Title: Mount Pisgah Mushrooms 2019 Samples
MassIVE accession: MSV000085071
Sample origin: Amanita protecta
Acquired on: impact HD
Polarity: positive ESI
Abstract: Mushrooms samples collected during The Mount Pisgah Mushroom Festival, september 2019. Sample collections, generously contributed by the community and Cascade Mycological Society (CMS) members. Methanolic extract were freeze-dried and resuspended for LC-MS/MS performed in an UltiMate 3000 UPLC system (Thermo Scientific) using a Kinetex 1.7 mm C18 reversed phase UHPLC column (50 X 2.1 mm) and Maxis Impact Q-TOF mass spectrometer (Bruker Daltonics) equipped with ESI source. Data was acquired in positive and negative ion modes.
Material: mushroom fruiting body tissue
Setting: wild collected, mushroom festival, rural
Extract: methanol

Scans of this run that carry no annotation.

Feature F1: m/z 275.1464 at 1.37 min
100.083 / 100
84.013 / 47
212.110 / 19
130.024 / 15
146.094 / 15
184.113 / 9
258.118 / 7
83.054 / 6
146.036 / 4
101.086 / 4

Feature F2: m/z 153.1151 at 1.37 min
123.065 / 100
124.072 / 36
153.115 / 33
97.046 / 10
70.031 / 4
138.090 / 4
137.082 / 4
109.048 / 4
96.039 / 3
110.052 / 3

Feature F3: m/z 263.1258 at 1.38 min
120.054 / 100
243.096 / 34
201.082 / 30
84.998 / 29
157.053 / 27
70.031 / 25
170.037 / 24
146.034 / 23
86.064 / 22
197.087 / 17

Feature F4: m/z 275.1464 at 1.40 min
100.083 / 100
84.013 / 54
212.110 / 23
130.025 / 18
146.093 / 15
184.113 / 9
258.117 / 7
83.053 / 5
101.086 / 5
102.026 / 4

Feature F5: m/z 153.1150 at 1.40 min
123.065 / 100
124.072 / 31
153.115 / 23
97.046 / 6
109.047 / 6
125.076 / 3
137.082 / 3
110.055 / 3

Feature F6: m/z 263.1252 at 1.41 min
120.054 / 100
201.084 / 29
86.066 / 28
84.997 / 26
146.037 / 21
70.032 / 21
243.097 / 20
157.054 / 17
170.037 / 15
261.109 / 14

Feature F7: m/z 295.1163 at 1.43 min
120.054 / 100
186.071 / 15
84.012 / 13
166.064 / 11
103.025 / 8
232.080 / 8
121.057 / 7
131.023 / 6
130.024 / 4
107.020 / 3

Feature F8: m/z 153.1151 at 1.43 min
123.065 / 100
124.072 / 34
153.115 / 23
97.046 / 5
110.055 / 4
109.048 / 3
137.082 / 3
95.030 / 3
125.077 / 3

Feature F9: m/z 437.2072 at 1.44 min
212.110 / 100
208.042 / 99
258.118 / 93
353.161 / 79
238.055 / 40
256.067 / 38
146.093 / 36
214.127 / 34
142.024 / 33
130.025 / 33

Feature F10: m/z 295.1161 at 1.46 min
120.054 / 100
84.013 / 13
186.071 / 13
166.063 / 11
232.080 / 9
121.057 / 8
103.025 / 7
131.023 / 6
130.024 / 5
107.021 / 3

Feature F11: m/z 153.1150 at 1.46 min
123.065 / 100
124.072 / 35
153.115 / 27
97.046 / 6
110.055 / 4
109.048 / 4

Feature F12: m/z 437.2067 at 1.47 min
258.119 / 100
208.041 / 86
212.111 / 68
353.161 / 61
238.054 / 39
401.184 / 32
100.083 / 28
130.024 / 24
194.061 / 20
214.125 / 20

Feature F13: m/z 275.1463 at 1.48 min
100.082 / 100
84.013 / 51
212.110 / 22
130.024 / 18
146.093 / 14
184.112 / 9
83.054 / 7
258.118 / 7
101.085 / 6
166.101 / 4

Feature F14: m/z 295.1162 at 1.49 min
120.054 / 100
186.071 / 16
84.013 / 15
166.064 / 12
103.025 / 8
121.057 / 8
232.080 / 8
131.023 / 5
130.024 / 4
107.020 / 3

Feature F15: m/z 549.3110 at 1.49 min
275.146 / 100
146.093 / 65
100.083 / 32
258.119 / 22
212.110 / 16
276.149 / 16
130.024 / 7
147.097 / 6
259.122 / 3
84.013 / 3

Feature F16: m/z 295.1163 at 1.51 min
120.054 / 100
186.071 / 15
84.012 / 13
166.064 / 10
232.080 / 8
103.025 / 8
121.057 / 7
131.024 / 7
130.024 / 4
149.035 / 3

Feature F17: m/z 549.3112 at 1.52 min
275.146 / 100
146.093 / 70
100.083 / 34
258.119 / 23
212.110 / 19
276.150 / 16
130.024 / 8
147.096 / 6
259.122 / 4
84.013 / 3

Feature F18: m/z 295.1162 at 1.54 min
120.054 / 100
84.013 / 15
186.071 / 15
166.064 / 12
232.080 / 9
121.057 / 8
103.025 / 8
131.023 / 7
130.024 / 5
136.050 / 4

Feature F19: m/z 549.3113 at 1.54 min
275.146 / 100
146.093 / 69
100.083 / 31
258.119 / 20
212.110 / 16
276.149 / 16
130.024 / 7
147.097 / 7
259.121 / 3
213.113 / 3

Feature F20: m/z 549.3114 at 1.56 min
275.146 / 100
146.093 / 67
100.082 / 32
258.119 / 21
212.110 / 17
276.150 / 17
130.024 / 6
147.097 / 6
259.122 / 3
84.013 / 3

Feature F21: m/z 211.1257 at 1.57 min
151.099 / 100
136.074 / 30
193.114 / 16
152.102 / 8
211.126 / 8
165.116 / 6
122.057 / 5
109.047 / 4
137.079 / 3

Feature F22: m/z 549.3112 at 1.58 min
275.146 / 100
146.093 / 70
100.083 / 33
258.119 / 22
212.110 / 18
276.149 / 18
130.024 / 7
147.097 / 7
259.122 / 3
101.085 / 3

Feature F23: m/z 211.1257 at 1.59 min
151.099 / 100
136.074 / 28
193.113 / 14
211.125 / 8
152.102 / 7
165.116 / 6
109.047 / 4
122.057 / 3

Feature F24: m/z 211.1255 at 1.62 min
151.099 / 100
136.074 / 31
193.113 / 17
152.103 / 8
211.125 / 7
165.116 / 6
122.057 / 4
109.048 / 4
137.078 / 3

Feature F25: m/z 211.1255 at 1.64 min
151.099 / 100
136.074 / 31
193.114 / 17
152.103 / 8
211.125 / 7
165.116 / 6
109.047 / 4
122.057 / 3
137.078 / 2

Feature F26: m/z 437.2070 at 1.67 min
208.042 / 100
258.119 / 88
212.110 / 72
353.161 / 65
401.184 / 38
238.055 / 35
130.024 / 35
146.093 / 27
256.066 / 25
194.061 / 24

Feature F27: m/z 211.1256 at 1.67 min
151.099 / 100
136.074 / 31
193.114 / 16
152.103 / 7
211.126 / 6
165.116 / 5
109.047 / 4
122.057 / 3
137.078 / 2

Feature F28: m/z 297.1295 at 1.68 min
120.053 / 100
152.008 / 32
252.156 / 27
170.020 / 26
84.012 / 19
297.129 / 16
186.070 / 14
166.064 / 14
110.043 / 12
252.105 / 12

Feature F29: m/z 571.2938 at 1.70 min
297.129 / 100
168.077 / 16
152.008 / 14
298.133 / 14
279.118 / 8
275.147 / 6
170.020 / 6
146.093 / 4
331.109 / 3
252.106 / 2

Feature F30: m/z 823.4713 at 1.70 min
275.146 / 100
276.149 / 16
146.093 / 15
258.119 / 4
100.083 / 3
277.152 / 2

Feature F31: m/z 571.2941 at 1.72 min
297.130 / 100
168.078 / 15
298.133 / 15
152.008 / 15
279.118 / 9
275.146 / 7
170.021 / 6
146.093 / 4
252.108 / 3
100.083 / 2

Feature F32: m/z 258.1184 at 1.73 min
212.109 / 100
130.024 / 76
142.025 / 35
211.126 / 26
165.116 / 19
83.053 / 18
124.973 / 15
156.042 / 13
100.083 / 12
124.011 / 11

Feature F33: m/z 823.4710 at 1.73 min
275.146 / 100
146.093 / 15
276.150 / 15
100.083 / 3
258.120 / 3
277.152 / 2
212.109 / 2

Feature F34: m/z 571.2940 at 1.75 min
297.129 / 100
168.077 / 17
298.133 / 16
152.008 / 15
279.118 / 10
170.020 / 8
275.145 / 7
146.094 / 4
280.103 / 3
331.108 / 3

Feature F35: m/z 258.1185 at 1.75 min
130.024 / 100
212.109 / 98
142.025 / 35
211.125 / 31
156.042 / 26
165.116 / 20
84.013 / 19
258.115 / 19
124.973 / 17
84.997 / 17

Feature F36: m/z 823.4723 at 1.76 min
275.146 / 100
276.150 / 15
146.093 / 15
258.119 / 4
100.082 / 3
277.151 / 2

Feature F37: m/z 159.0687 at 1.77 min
118.038 / 100
91.023 / 81
159.069 / 62
117.030 / 34
119.041 / 5
104.020 / 4
92.028 / 4
103.024 / 4
100.082 / 3
65.004 / 2

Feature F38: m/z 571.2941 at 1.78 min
297.130 / 100
168.077 / 16
152.008 / 14
298.133 / 14
279.118 / 10
275.146 / 8
170.020 / 7
146.094 / 3
100.083 / 3
252.106 / 3

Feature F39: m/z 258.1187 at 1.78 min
130.024 / 100
212.111 / 87
211.126 / 36
156.042 / 36
142.025 / 36
165.116 / 20
84.997 / 17
83.055 / 15
258.116 / 15
124.973 / 14

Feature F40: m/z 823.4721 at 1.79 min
275.146 / 100
146.094 / 15
276.150 / 14
258.118 / 4
100.083 / 3
212.110 / 2

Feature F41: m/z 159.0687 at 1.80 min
118.038 / 100
91.024 / 79
159.069 / 58
117.030 / 30
119.042 / 7
92.027 / 5
65.005 / 3

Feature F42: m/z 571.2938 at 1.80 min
297.130 / 100
298.132 / 17
152.008 / 14
168.077 / 14
279.117 / 9
275.146 / 7
170.021 / 7
146.093 / 6
280.106 / 3
331.107 / 3

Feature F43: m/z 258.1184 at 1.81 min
130.024 / 100
212.110 / 81
165.115 / 31
211.125 / 23
142.026 / 21
156.043 / 21
124.974 / 17
258.119 / 14
104.077 / 13
184.054 / 11

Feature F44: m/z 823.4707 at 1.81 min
275.146 / 100
276.149 / 15
146.094 / 14
258.119 / 4
100.082 / 3
277.151 / 2

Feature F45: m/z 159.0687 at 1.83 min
118.038 / 100
91.023 / 81
159.069 / 58
117.030 / 33
119.041 / 8
92.027 / 3
104.021 / 3

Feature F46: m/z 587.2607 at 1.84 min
331.107 / 100
313.099 / 52
332.109 / 14
314.104 / 13
349.118 / 13
275.146 / 12
458.212 / 11
587.258 / 10
146.093 / 9
303.110 / 8

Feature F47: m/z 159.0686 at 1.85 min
118.038 / 100
91.023 / 76
159.069 / 61
117.030 / 28
119.041 / 6
92.027 / 5
104.021 / 2

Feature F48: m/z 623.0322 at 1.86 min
623.032 / 100
540.004 / 80
477.985 / 30
558.015 / 26
393.963 / 18
455.982 / 16
475.989 / 14
415.967 / 10
541.005 / 9
413.970 / 9

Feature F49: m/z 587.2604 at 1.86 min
331.107 / 100
313.099 / 52
349.118 / 16
332.108 / 15
587.259 / 12
275.146 / 12
314.103 / 12
297.130 / 8
146.092 / 8
303.111 / 6

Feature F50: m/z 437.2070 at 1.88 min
208.042 / 100
258.119 / 92
212.110 / 79
353.161 / 62
401.184 / 36
130.024 / 34
238.054 / 33
100.083 / 27
194.061 / 26
214.125 / 23

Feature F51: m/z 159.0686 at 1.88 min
118.037 / 100
91.023 / 70
159.069 / 54
117.030 / 22
119.040 / 5
92.028 / 4

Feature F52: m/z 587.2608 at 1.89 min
331.107 / 100
313.098 / 49
349.119 / 15
332.106 / 14
587.260 / 13
314.102 / 11
275.146 / 9
146.094 / 8
303.108 / 8
297.128 / 6

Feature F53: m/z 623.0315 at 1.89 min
623.032 / 100
540.004 / 86
477.986 / 31
558.014 / 26
455.984 / 17
475.990 / 16
393.963 / 16
413.969 / 12
415.964 / 11
541.005 / 9

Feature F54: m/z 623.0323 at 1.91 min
623.032 / 100
540.004 / 75
477.985 / 30
558.014 / 24
455.982 / 15
475.990 / 15
393.963 / 13
415.965 / 10
413.970 / 8
331.945 / 8

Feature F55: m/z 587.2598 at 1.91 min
331.107 / 100
313.097 / 52
332.108 / 20
349.118 / 15
275.145 / 14
587.259 / 12
314.103 / 11
146.094 / 10
458.210 / 7
167.975 / 6

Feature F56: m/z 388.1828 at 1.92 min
285.113 / 100
344.189 / 89
185.018 / 89
167.006 / 85
127.007 / 78
185.076 / 59
244.096 / 55
267.100 / 41
223.112 / 36
139.007 / 34

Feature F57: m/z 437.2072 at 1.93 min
208.042 / 100
258.119 / 85
212.110 / 76
353.161 / 59
401.184 / 33
238.055 / 31
130.024 / 29
100.083 / 23
146.094 / 22
194.061 / 22

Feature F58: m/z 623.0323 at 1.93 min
623.032 / 100
540.004 / 79
477.985 / 30
558.014 / 25
393.964 / 16
475.990 / 15
455.985 / 14
415.966 / 11
413.971 / 9
541.006 / 8

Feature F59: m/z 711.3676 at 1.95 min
437.207 / 100
401.185 / 74
353.162 / 64
419.196 / 47
438.211 / 25
208.042 / 19
275.146 / 18
402.188 / 15
383.174 / 13
420.201 / 12

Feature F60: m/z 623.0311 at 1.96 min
623.032 / 100
540.003 / 82
477.985 / 30
558.014 / 24
475.990 / 17
393.964 / 16
455.981 / 14
415.966 / 12
413.971 / 11
275.147 / 8

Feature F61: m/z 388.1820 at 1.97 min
167.004 / 100
344.188 / 85
127.006 / 67
185.017 / 67
285.114 / 42
244.095 / 40
186.085 / 33
185.078 / 32
267.100 / 30
139.007 / 22

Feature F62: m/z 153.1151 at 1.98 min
110.055 / 100
153.115 / 40
95.030 / 34
109.048 / 12
111.059 / 4
123.065 / 3
96.037 / 2

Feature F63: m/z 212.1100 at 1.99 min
151.099 / 100
137.082 / 55
157.053 / 25
165.116 / 23
122.056 / 22
193.115 / 19
109.048 / 19
84.012 / 18
138.084 / 17
168.057 / 15

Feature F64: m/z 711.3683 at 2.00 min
437.207 / 100
401.185 / 95
353.160 / 70
419.196 / 48
275.146 / 21
438.210 / 20
208.042 / 17
402.186 / 16
383.174 / 15
256.066 / 14

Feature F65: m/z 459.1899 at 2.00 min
459.189 / 100
314.074 / 48
275.146 / 41
297.129 / 32
146.093 / 30
296.061 / 26
416.216 / 21
212.111 / 19
339.141 / 18
184.053 / 16

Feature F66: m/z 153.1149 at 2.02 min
110.056 / 100
153.116 / 42
95.030 / 25
109.046 / 17
123.064 / 8
111.061 / 5
68.017 / 4
70.030 / 4
137.086 / 3

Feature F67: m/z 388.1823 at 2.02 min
167.005 / 100
344.190 / 94
185.017 / 72
127.006 / 72
285.114 / 70
244.097 / 55
185.077 / 51
186.085 / 47
267.101 / 44
111.028 / 38

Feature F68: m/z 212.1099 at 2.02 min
151.100 / 100
122.057 / 44
193.113 / 39
165.117 / 32
157.053 / 23
137.081 / 20
123.064 / 18
84.012 / 14
151.064 / 13
166.100 / 13

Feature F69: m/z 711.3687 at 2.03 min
437.207 / 100
401.184 / 78
353.161 / 72
419.194 / 50
438.211 / 24
383.173 / 19
275.148 / 18
402.189 / 17
354.164 / 16
208.041 / 15

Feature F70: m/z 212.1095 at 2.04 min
151.099 / 100
122.058 / 33
193.114 / 30
152.102 / 17
165.116 / 16
151.061 / 14
157.055 / 11
121.052 / 11
184.110 / 9
168.060 / 9

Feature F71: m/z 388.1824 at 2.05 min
344.190 / 100
127.006 / 88
167.006 / 87
185.017 / 84
185.077 / 60
285.114 / 55
244.095 / 54
139.008 / 37
267.102 / 30
111.027 / 28

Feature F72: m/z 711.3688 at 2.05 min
437.207 / 100
401.184 / 87
353.162 / 64
419.196 / 52
438.210 / 25
208.042 / 20
275.146 / 18
383.172 / 17
402.188 / 14
354.163 / 14

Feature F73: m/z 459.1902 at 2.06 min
459.189 / 100
314.074 / 54
275.145 / 47
146.093 / 37
416.216 / 23
297.130 / 23
296.062 / 21
184.053 / 20
185.018 / 16
339.139 / 16

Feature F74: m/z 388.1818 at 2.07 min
344.189 / 100
167.006 / 77
127.006 / 67
244.096 / 50
185.017 / 48
185.078 / 48
285.112 / 45
267.102 / 30
139.008 / 29
223.110 / 21

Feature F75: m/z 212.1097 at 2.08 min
151.100 / 100
122.057 / 25
193.113 / 16
152.102 / 10
165.116 / 9
109.048 / 9
157.052 / 7
136.075 / 7
84.013 / 6
123.063 / 6

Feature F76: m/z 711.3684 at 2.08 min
437.207 / 100
401.185 / 76
353.161 / 60
419.195 / 43
438.210 / 22
275.147 / 16
402.188 / 15
383.172 / 13
354.164 / 13
208.042 / 12

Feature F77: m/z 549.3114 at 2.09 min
275.146 / 100
146.093 / 70
100.083 / 33
258.119 / 21
212.110 / 20
276.149 / 16
130.024 / 7
147.097 / 6
259.123 / 3
84.012 / 3

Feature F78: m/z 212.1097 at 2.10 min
151.099 / 100
122.057 / 24
193.114 / 16
152.102 / 13
165.118 / 8
109.048 / 8
84.013 / 5
123.059 / 4
151.061 / 4
96.015 / 4

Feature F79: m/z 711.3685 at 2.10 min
437.207 / 100
401.185 / 76
353.162 / 64
419.196 / 52
438.211 / 24
275.146 / 20
208.042 / 18
402.186 / 16
354.164 / 14
146.094 / 12

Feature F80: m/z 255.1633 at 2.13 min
114.027 / 100
211.126 / 97
130.025 / 74
212.109 / 52
193.113 / 48
165.117 / 45
237.144 / 25
70.030 / 25
169.146 / 24
142.027 / 23

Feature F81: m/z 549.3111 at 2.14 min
275.146 / 100
146.093 / 69
100.083 / 32
258.119 / 22
212.110 / 17
276.149 / 16
130.024 / 7
147.097 / 6
259.121 / 3
84.013 / 3

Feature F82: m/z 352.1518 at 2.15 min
220.101 / 100
136.037 / 77
202.090 / 17
148.037 / 15
221.104 / 11
224.082 / 7
352.152 / 5
137.039 / 5
251.162 / 4
173.107 / 3

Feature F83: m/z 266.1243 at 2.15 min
84.997 / 100
120.053 / 55
105.004 / 28
266.126 / 24
121.057 / 23
220.069 / 22
193.150 / 21
72.047 / 20
207.048 / 19
136.037 / 18

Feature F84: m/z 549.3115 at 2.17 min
275.146 / 100
146.093 / 69
100.083 / 32
258.119 / 22
212.110 / 17
276.150 / 15
130.024 / 7
147.097 / 6
259.122 / 3
213.113 / 2

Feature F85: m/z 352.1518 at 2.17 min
220.101 / 100
136.036 / 72
202.090 / 23
148.038 / 13
221.104 / 11
137.039 / 7
224.083 / 7
352.153 / 6
185.061 / 4
251.161 / 3

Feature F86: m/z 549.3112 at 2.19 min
275.146 / 100
146.093 / 71
100.083 / 35
258.119 / 23
212.110 / 18
276.150 / 16
130.024 / 8
147.097 / 6
84.013 / 3
259.122 / 3

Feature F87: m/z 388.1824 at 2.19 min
344.190 / 100
167.005 / 99
185.017 / 66
127.006 / 66
244.095 / 60
285.113 / 49
185.078 / 49
267.101 / 39
139.008 / 31
186.085 / 28

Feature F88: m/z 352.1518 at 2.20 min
220.102 / 100
136.036 / 82
202.090 / 20
148.037 / 11
221.105 / 10
137.038 / 6
352.152 / 5
185.061 / 4
203.092 / 3
224.081 / 3

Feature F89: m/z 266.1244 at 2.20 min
84.997 / 100
105.005 / 31
266.124 / 17
207.045 / 14
121.058 / 13
120.053 / 11
136.036 / 10
144.079 / 9
123.018 / 5
128.044 / 4

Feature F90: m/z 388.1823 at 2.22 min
167.005 / 100
344.190 / 75
127.006 / 64
185.018 / 57
244.095 / 50
185.078 / 48
285.113 / 42
267.102 / 38
139.008 / 37
186.084 / 28

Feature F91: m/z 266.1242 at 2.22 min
84.997 / 100
105.004 / 23
266.124 / 16
120.053 / 14
207.047 / 11
121.057 / 10
144.076 / 9
136.035 / 7
123.016 / 7
121.038 / 7

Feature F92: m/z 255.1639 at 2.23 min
114.027 / 100
211.126 / 55
165.116 / 43
212.109 / 36
130.024 / 32
193.115 / 29
70.031 / 28
237.144 / 26
169.149 / 19
151.101 / 17

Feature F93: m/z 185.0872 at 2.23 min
185.087 / 100
157.054 / 33
118.038 / 18
91.024 / 10
103.025 / 9
144.044 / 6
127.002 / 5
158.055 / 4
130.037 / 4
117.030 / 4

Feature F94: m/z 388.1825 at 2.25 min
167.005 / 100
344.189 / 96
127.007 / 91
285.113 / 74
185.017 / 65
185.078 / 47
244.095 / 45
186.084 / 35
139.007 / 34
267.101 / 34

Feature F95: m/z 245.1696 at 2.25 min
86.066 / 100
185.088 / 47
228.097 / 28
136.037 / 18
157.053 / 9
158.060 / 7
87.069 / 7
91.022 / 7
172.074 / 7
84.997 / 6

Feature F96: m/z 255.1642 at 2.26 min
114.027 / 100
211.125 / 77
212.109 / 38
193.113 / 37
130.023 / 36
70.031 / 34
165.117 / 34
151.099 / 25
169.148 / 17
237.143 / 16

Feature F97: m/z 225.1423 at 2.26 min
165.116 / 100
136.074 / 31
207.130 / 19
225.142 / 10
166.120 / 10
179.133 / 6
123.066 / 5
137.080 / 5
150.091 / 4
135.066 / 3

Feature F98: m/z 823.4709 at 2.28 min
275.146 / 100
146.093 / 15
276.149 / 15
258.119 / 3
100.083 / 3

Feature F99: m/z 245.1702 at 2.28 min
86.065 / 100
185.087 / 64
228.097 / 14
157.052 / 12
186.090 / 9
121.049 / 9
138.066 / 9
84.014 / 9
200.096 / 9
144.042 / 9

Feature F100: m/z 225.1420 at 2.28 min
165.116 / 100
136.074 / 24
207.130 / 19
225.143 / 13
166.120 / 11
179.133 / 5
123.064 / 4
151.099 / 4
139.098 / 3
135.066 / 3

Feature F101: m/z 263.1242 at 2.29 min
120.053 / 100
116.043 / 24
103.026 / 14
263.125 / 9
70.031 / 6
121.056 / 5
91.025 / 3
180.081 / 3
128.044 / 3
96.015 / 3

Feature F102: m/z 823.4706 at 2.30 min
275.146 / 100
146.093 / 14
276.150 / 14
258.119 / 3
100.082 / 3

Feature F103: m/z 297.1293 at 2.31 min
237.143 / 100
152.008 / 86
170.021 / 76
120.054 / 76
151.098 / 59
297.130 / 52
279.158 / 49
295.152 / 44
251.196 / 36
110.043 / 36

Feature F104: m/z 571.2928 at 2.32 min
297.129 / 100
298.133 / 18
168.077 / 17
275.146 / 14
152.008 / 12
279.118 / 10
146.093 / 9
170.021 / 8
100.083 / 4
258.119 / 3

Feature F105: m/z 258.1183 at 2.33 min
130.024 / 100
212.110 / 92
142.025 / 33
156.044 / 22
165.116 / 19
211.126 / 18
258.119 / 13
83.054 / 13
84.996 / 11
100.083 / 10

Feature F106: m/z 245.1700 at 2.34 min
185.087 / 100
86.065 / 17
227.101 / 16
186.090 / 11
199.103 / 3
168.060 / 3

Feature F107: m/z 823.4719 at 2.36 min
275.147 / 100
276.150 / 15
146.094 / 14
258.119 / 3
100.083 / 3

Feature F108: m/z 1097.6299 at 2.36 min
275.147 / 100
276.150 / 14
549.311 / 13
550.314 / 4
146.093 / 3

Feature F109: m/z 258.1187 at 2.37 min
130.024 / 100
212.110 / 91
142.025 / 33
156.043 / 28
211.126 / 20
84.997 / 15
100.082 / 15
165.116 / 14
258.119 / 14
83.054 / 11

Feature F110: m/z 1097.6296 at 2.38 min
275.147 / 100
276.150 / 14
549.311 / 14
550.314 / 4
146.093 / 3

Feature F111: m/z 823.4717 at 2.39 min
275.147 / 100
276.150 / 15
146.093 / 14
258.119 / 4
100.083 / 3
277.152 / 2

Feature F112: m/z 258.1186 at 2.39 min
130.024 / 100
212.110 / 94
142.025 / 36
156.042 / 23
211.126 / 19
258.118 / 15
83.054 / 14
165.117 / 13
84.997 / 13
100.082 / 11

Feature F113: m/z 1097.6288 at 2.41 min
275.146 / 100
276.150 / 15
549.311 / 12
550.314 / 3
146.093 / 3

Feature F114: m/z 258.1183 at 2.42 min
130.024 / 100
212.110 / 99
142.025 / 37
156.042 / 28
211.126 / 17
258.119 / 15
165.116 / 15
83.054 / 15
84.997 / 14
100.083 / 12

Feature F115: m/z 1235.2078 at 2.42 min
275.147 / 100
549.311 / 23
276.150 / 13
550.314 / 6
437.208 / 5
146.094 / 2

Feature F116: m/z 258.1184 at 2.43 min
130.024 / 100
212.109 / 85
142.026 / 28
84.996 / 21
258.118 / 17
156.044 / 16
211.126 / 15
83.054 / 14
165.116 / 12
100.084 / 10

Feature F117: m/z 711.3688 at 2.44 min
437.207 / 100
401.185 / 84
353.161 / 70
419.196 / 52
438.210 / 23
402.188 / 20
208.042 / 17
383.174 / 15
354.164 / 15
420.199 / 13

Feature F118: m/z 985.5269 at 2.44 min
437.208 / 100
419.196 / 26
401.185 / 23
438.210 / 20
353.161 / 12
275.146 / 11
420.200 / 5
402.187 / 4
439.212 / 4
383.175 / 3
